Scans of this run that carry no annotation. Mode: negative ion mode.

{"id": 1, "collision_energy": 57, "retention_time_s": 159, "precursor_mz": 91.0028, "mass": [72.929, 75.005, 75.502, 68.325, 69.251], "height": [1000, 795, 737, 718, 645]}

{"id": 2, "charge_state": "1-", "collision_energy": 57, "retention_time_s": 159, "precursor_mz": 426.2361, "mass": [426.237, 180.114, 113.071, 127.050, 242.114, 157.932, 294.708, 134.831, 157.954, 198.124], "height": [1000, 317, 307, 115, 113, 85, 84, 79, 78, 77]}

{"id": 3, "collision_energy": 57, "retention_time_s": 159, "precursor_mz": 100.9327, "mass": [100.933, 80.591, 94.148, 89.700], "height": [1000, 287, 273, 248]}

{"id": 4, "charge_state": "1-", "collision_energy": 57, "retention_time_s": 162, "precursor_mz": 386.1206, "mass": [128.035, 386.122, 239.069, 87.970, 215.748], "height": [1000, 812, 379, 194, 193]}

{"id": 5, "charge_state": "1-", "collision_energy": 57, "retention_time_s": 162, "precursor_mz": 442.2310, "mass": [442.230, 180.114, 113.071, 127.051, 198.124, 242.117, 248.290, 266.830], "height": [1000, 319, 152, 130, 123, 114, 101, 88]}

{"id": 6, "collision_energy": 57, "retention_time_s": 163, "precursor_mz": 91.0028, "mass": [86.501, 67.339], "height": [1000, 942]}

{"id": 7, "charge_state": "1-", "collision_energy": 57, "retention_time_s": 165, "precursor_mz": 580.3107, "mass": [580.314, 206.752, 98.488, 290.309, 269.455, 479.713, 52.741], "height": [1000, 245, 176, 171, 169, 167, 141]}

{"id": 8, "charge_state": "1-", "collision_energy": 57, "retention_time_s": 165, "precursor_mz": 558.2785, "mass": [558.281, 514.250, 127.086, 171.076, 128.034, 386.046, 505.763, 155.813], "height": [1000, 319, 137, 134, 128, 122, 119, 114]}

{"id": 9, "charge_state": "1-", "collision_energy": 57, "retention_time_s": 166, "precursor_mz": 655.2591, "mass": [655.256, 461.766, 99.478, 135.240, 56.496, 59.330], "height": [1000, 157, 153, 147, 146, 145]}

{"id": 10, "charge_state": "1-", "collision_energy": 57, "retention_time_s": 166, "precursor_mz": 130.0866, "mass": [130.087], "height": [1000]}

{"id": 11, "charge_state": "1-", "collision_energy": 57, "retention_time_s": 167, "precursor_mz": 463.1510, "mass": [463.150, 348.124, 127.050, 347.138, 58.021, 133.990, 62.987, 102.920], "height": [1000, 309, 194, 190, 185, 180, 176, 168]}

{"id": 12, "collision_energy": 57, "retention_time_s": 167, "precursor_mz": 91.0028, "mass": [51.655, 86.023, 77.761], "height": [1000, 870, 869]}

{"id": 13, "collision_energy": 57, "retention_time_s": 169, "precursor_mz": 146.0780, "mass": [102.055, 128.035], "height": [1000, 342]}

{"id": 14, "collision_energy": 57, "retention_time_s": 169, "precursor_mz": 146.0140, "mass": [102.055, 128.034], "height": [1000, 395]}

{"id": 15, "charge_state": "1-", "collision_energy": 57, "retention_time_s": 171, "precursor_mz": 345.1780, "mass": [345.180, 279.160, 128.035, 57.030, 70.954], "height": [1000, 486, 480, 433, 396]}

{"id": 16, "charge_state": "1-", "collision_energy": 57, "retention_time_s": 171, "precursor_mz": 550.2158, "mass": [550.217, 329.825, 430.052, 280.994, 96.047], "height": [1000, 670, 649, 621, 600]}

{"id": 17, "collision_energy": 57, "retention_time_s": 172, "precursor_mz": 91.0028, "mass": [83.485, 88.546, 75.110], "height": [1000, 805, 802]}

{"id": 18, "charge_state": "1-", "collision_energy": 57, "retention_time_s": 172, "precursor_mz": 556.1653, "mass": [78.958, 214.048, 287.997, 307.152, 96.999, 109.058], "height": [1000, 735, 464, 458, 421, 399]}

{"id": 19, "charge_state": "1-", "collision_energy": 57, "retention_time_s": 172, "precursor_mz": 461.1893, "mass": [461.188, 443.178, 102.055, 206.745, 185.575, 128.393, 126.611, 175.451, 64.856, 79.729], "height": [1000, 904, 403, 389, 384, 331, 322, 322, 305, 286]}

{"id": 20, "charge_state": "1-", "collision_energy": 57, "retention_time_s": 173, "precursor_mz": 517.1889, "mass": [175.072, 131.046, 74.023, 405.370, 473.967, 57.918, 104.955, 75.933, 72.029], "height": [1000, 320, 301, 258, 229, 226, 219, 203, 198]}

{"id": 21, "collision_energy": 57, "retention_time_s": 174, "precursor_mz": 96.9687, "mass": [78.958, 96.969], "height": [1000, 110]}

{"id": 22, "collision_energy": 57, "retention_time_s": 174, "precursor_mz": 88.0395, "mass": [88.040, 84.539], "height": [1000, 40]}

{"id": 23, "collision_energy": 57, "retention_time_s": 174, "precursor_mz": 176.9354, "mass": [78.958, 158.925, 176.935], "height": [1000, 163, 140]}

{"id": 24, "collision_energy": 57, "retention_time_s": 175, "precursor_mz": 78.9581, "mass": [78.958, 62.963], "height": [1000, 11]}

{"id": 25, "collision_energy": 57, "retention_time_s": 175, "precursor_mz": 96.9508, "mass": [78.958], "height": [1000]}

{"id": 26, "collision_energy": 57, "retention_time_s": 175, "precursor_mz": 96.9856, "mass": [78.958], "height": [1000]}

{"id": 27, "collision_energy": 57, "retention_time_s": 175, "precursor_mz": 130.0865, "mass": [130.087, 73.817], "height": [1000, 48]}

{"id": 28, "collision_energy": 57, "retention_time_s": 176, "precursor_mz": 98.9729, "mass": [80.962, 78.958, 98.973, 85.229, 58.494, 55.237], "height": [1000, 418, 151, 38, 30, 29]}

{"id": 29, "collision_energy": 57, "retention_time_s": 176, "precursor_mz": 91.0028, "mass": [80.412, 51.008, 73.627], "height": [1000, 909, 907]}

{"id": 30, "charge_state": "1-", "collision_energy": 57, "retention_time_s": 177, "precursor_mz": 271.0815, "mass": [96.969, 78.958], "height": [1000, 924]}

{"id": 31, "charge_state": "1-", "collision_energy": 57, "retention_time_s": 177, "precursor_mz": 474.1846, "mass": [474.186, 62.065, 289.525, 103.820, 52.635, 64.377, 218.952, 217.667, 113.747], "height": [1000, 779, 745, 736, 687, 637, 604, 600, 594]}

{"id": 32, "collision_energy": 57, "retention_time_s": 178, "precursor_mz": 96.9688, "mass": [78.958, 96.969], "height": [1000, 115]}

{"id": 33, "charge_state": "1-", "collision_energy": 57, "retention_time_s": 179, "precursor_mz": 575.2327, "mass": [575.230, 129.870, 329.056, 452.840, 503.754], "height": [1000, 486, 466, 447, 439]}

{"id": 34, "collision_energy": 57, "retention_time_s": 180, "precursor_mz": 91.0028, "mass": [53.448, 50.219], "height": [1000, 963]}

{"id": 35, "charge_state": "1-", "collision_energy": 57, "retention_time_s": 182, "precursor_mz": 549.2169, "mass": [549.219, 161.970, 169.900, 74.956, 156.851], "height": [1000, 701, 561, 556, 548]}

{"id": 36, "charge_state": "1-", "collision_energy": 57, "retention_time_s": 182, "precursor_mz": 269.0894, "mass": [153.077, 269.089, 154.062, 244.964, 96.008], "height": [1000, 915, 680, 366, 331]}

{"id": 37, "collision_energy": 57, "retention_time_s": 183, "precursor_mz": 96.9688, "mass": [78.958, 96.969], "height": [1000, 125]}

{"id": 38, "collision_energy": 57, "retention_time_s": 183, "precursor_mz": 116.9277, "mass": [116.928, 99.925, 73.028], "height": [1000, 748, 56]}

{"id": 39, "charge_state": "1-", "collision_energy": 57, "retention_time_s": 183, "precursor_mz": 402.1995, "mass": [402.199, 66.097, 104.941, 222.751, 75.053, 121.053], "height": [1000, 488, 453, 430, 411, 352]}

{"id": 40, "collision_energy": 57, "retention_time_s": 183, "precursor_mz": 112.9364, "mass": [112.936, 79.956, 68.995, 63.961], "height": [1000, 359, 259, 18]}

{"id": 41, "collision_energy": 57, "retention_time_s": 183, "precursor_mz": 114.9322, "mass": [114.932, 79.956, 81.952, 93.677, 91.512, 51.741, 67.586], "height": [1000, 232, 229, 38, 37, 37, 33]}

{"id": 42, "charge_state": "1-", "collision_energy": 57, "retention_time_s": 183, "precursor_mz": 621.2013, "mass": [58.405, 166.774, 104.076, 132.828, 84.472], "height": [1000, 897, 881, 853, 761]}

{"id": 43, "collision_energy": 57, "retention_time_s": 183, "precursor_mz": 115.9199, "mass": [115.920, 99.925, 75.051], "height": [1000, 892, 109]}

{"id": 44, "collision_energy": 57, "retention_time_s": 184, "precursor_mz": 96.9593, "mass": [96.959, 78.958, 79.956], "height": [1000, 522, 232]}

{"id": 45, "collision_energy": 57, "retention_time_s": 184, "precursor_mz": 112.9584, "mass": [79.956, 68.995, 63.961], "height": [1000, 289, 23]}

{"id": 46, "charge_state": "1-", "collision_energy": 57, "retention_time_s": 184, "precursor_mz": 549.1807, "mass": [537.704, 110.123, 219.946, 231.821, 465.107], "height": [1000, 841, 816, 800, 798]}

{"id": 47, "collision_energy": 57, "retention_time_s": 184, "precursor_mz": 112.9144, "mass": [79.956, 68.995, 63.962], "height": [1000, 199, 42]}

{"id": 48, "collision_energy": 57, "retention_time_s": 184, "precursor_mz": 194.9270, "mass": [96.959, 79.956], "height": [1000, 72]}

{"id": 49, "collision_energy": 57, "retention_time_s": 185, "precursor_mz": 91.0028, "mass": [65.208], "height": [1000]}

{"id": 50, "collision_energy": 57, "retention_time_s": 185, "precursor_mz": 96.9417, "mass": [79.956, 78.958], "height": [1000, 140]}

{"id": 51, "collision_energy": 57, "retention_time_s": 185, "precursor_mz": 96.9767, "mass": [79.956, 78.958], "height": [1000, 150]}

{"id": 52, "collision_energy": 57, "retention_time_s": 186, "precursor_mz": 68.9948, "mass": [68.995], "height": [1000]}

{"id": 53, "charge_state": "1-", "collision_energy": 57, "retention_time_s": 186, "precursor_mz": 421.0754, "mass": [78.958, 421.078, 230.857, 112.150], "height": [1000, 924, 561, 512]}

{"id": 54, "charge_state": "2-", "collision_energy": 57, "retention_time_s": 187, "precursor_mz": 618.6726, "mass": [1015.201, 106.395, 706.402, 426.383, 830.869, 245.629], "height": [1000, 960, 931, 923, 877, 789]}

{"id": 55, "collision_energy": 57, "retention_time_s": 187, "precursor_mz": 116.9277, "mass": [116.928, 99.925, 73.029, 72.932], "height": [1000, 766, 124, 49]}

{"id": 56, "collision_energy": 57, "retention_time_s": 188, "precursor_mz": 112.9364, "mass": [68.995, 112.936, 79.956], "height": [1000, 165, 53]}

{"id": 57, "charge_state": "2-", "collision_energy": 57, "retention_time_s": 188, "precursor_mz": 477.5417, "mass": [78.958, 104.952, 213.754, 332.922, 494.712, 237.512, 141.012], "height": [1000, 446, 428, 425, 406, 404, 400]}

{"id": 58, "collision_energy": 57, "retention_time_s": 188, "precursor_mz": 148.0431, "mass": [86.360, 65.273, 67.107], "height": [1000, 888, 818]}

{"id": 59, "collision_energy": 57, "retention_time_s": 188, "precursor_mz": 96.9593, "mass": [96.959, 78.958, 79.956], "height": [1000, 847, 185]}

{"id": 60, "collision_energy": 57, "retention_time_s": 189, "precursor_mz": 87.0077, "mass": [63.968, 61.009, 50.021, 79.047, 78.021, 69.053, 72.051, 72.947, 79.070, 76.050], "height": [1000, 970, 952, 857, 854, 804, 798, 786, 783, 750]}

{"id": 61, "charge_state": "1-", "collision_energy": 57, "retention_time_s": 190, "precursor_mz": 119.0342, "mass": [66.942], "height": [1000]}

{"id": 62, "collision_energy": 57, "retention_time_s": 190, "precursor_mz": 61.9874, "mass": [61.987, 52.825, 51.242, 57.538], "height": [1000, 53, 52, 49]}

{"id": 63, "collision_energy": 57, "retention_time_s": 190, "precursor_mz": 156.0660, "mass": [156.066, 59.143, 82.647, 86.942, 93.833], "height": [1000, 516, 479, 465, 457]}

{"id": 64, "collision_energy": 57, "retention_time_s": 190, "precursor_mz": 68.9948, "mass": [68.995, 66.502], "height": [1000, 86]}

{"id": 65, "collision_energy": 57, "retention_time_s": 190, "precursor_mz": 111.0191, "mass": [111.019, 102.977, 67.018], "height": [1000, 951, 891]}

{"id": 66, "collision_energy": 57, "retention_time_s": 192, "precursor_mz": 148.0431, "mass": [87.928, 50.611, 75.906, 62.671, 64.099], "height": [1000, 955, 951, 863, 843]}

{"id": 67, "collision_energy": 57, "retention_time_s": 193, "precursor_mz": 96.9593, "mass": [78.958, 96.959, 79.956], "height": [1000, 285, 55]}

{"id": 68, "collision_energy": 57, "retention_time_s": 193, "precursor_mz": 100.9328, "mass": [84.024, 96.885], "height": [1000, 970]}

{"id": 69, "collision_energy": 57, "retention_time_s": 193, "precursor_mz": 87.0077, "mass": [65.259, 81.919, 54.801, 54.804, 63.318, 62.914], "height": [1000, 987, 923, 856, 846, 774]}

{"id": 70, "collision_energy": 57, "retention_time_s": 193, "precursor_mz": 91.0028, "mass": [84.023, 65.434, 54.139, 71.031, 68.447], "height": [1000, 937, 820, 773, 764]}

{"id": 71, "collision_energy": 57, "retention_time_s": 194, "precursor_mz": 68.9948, "mass": [68.995, 54.676, 66.642], "height": [1000, 65, 63]}

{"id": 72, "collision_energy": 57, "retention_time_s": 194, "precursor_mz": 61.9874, "mass": [61.987, 52.796], "height": [1000, 38]}

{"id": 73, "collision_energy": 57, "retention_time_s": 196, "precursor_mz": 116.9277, "mass": [116.928, 99.925, 73.029, 86.883], "height": [1000, 779, 35, 27]}

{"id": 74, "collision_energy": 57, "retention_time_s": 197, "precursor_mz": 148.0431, "mass": [69.332, 90.990, 69.069, 62.421, 53.511, 72.309], "height": [1000, 950, 943, 940, 913, 841]}

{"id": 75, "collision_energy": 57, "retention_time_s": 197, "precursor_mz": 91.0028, "mass": [68.182, 51.448], "height": [1000, 934]}

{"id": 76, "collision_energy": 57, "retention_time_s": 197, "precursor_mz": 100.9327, "mass": [67.894, 53.145, 55.215], "height": [1000, 914, 821]}

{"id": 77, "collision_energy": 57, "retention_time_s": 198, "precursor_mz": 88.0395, "mass": [88.039, 53.670, 58.730, 58.296], "height": [1000, 288, 286, 262]}

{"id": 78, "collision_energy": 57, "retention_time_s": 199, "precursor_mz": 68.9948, "mass": [68.995, 57.331, 66.377], "height": [1000, 60, 54]}

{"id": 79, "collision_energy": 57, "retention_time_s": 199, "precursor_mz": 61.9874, "mass": [61.987, 52.109, 51.983], "height": [1000, 33, 31]}

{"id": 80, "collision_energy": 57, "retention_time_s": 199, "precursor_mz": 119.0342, "mass": [57.485, 99.539, 68.943, 64.254, 106.625, 60.499, 56.283], "height": [1000, 846, 814, 799, 784, 724, 707]}

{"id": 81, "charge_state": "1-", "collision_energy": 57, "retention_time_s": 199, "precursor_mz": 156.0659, "mass": [156.066, 111.178, 81.258, 72.566, 55.956], "height": [1000, 673, 633, 619, 552]}

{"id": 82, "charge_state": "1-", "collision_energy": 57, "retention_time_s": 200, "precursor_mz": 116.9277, "mass": [116.928, 99.925, 73.028, 60.389], "height": [1000, 699, 69, 24]}

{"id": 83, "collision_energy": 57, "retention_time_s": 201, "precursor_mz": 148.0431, "mass": [103.988, 118.485, 129.399, 53.630, 72.695, 56.500, 80.495], "height": [1000, 997, 971, 931, 885, 860, 814]}

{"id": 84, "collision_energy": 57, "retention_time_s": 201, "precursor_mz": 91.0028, "mass": [61.714], "height": [1000]}

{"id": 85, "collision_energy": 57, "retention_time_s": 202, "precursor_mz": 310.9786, "mass": [5573.022, 4720.739, 5046.199, 631.757, 5318.917, 1919.558, 1362.272, 3148.587, 1077.276, 1072.541], "height": [1000, 924, 917, 904, 896, 826, 825, 816, 816, 815]}

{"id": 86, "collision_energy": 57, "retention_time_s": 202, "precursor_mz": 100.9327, "mass": [100.932, 50.960, 50.063], "height": [1000, 878, 797]}

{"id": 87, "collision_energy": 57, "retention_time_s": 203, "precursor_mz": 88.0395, "mass": [88.039, 52.052, 51.970, 58.972], "height": [1000, 425, 375, 372]}

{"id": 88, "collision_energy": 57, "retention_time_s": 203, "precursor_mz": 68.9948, "mass": [68.995, 61.850, 55.231], "height": [1000, 42, 41]}

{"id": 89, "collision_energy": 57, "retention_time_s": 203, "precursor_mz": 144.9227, "mass": [115.920, 61.056, 75.827, 60.679, 71.396], "height": [1000, 681, 652, 635, 631]}

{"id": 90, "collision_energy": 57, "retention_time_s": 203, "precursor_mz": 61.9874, "mass": [61.987, 55.356, 55.257], "height": [1000, 22, 21]}

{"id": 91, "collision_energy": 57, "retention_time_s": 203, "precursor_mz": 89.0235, "mass": [89.023, 54.495], "height": [1000, 467]}

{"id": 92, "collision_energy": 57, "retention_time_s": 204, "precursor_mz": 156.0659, "mass": [156.066, 73.551, 112.779, 99.174], "height": [1000, 627, 614, 597]}

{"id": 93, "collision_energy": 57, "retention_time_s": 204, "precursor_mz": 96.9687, "mass": [78.958, 96.969], "height": [1000, 108]}

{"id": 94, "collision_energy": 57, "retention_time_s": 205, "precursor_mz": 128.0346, "mass": [128.034, 62.271, 103.426, 52.594, 70.583, 51.160], "height": [1000, 85, 83, 83, 76, 69]}

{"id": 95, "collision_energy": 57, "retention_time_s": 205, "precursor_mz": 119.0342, "mass": [101.924, 51.013, 61.092], "height": [1000, 717, 692]}

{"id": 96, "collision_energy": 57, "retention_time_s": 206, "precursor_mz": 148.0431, "mass": [74.973, 134.804, 103.331, 57.769], "height": [1000, 956, 903, 900]}

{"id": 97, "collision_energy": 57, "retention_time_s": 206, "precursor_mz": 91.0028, "mass": [86.059, 72.382, 66.889, 52.527, 73.928, 66.304], "height": [1000, 967, 947, 946, 901, 893]}

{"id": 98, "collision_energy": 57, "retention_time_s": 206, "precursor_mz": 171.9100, "mass": [99.925, 171.910, 134.805, 112.300, 133.379, 115.920, 52.249], "height": [1000, 270, 61, 61, 57, 56, 49]}

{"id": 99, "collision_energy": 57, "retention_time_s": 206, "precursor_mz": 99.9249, "mass": [99.925], "height": [1000]}

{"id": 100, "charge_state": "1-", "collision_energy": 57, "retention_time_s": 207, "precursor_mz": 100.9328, "mass": [100.932, 83.198, 60.483, 74.405, 58.104, 53.321], "height": [1000, 695, 669, 649, 604, 562]}

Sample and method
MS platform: Thermo Q Exactive HF hybrid Orbitrap
Treatment: Dextromethorphanhydrobromidemonohydrate
Material: bacterial growth medium
Medium: Brain Heart Infusion
Run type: medium control
Dose: 20 µM
This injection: sample source: bacterial growth media
Study: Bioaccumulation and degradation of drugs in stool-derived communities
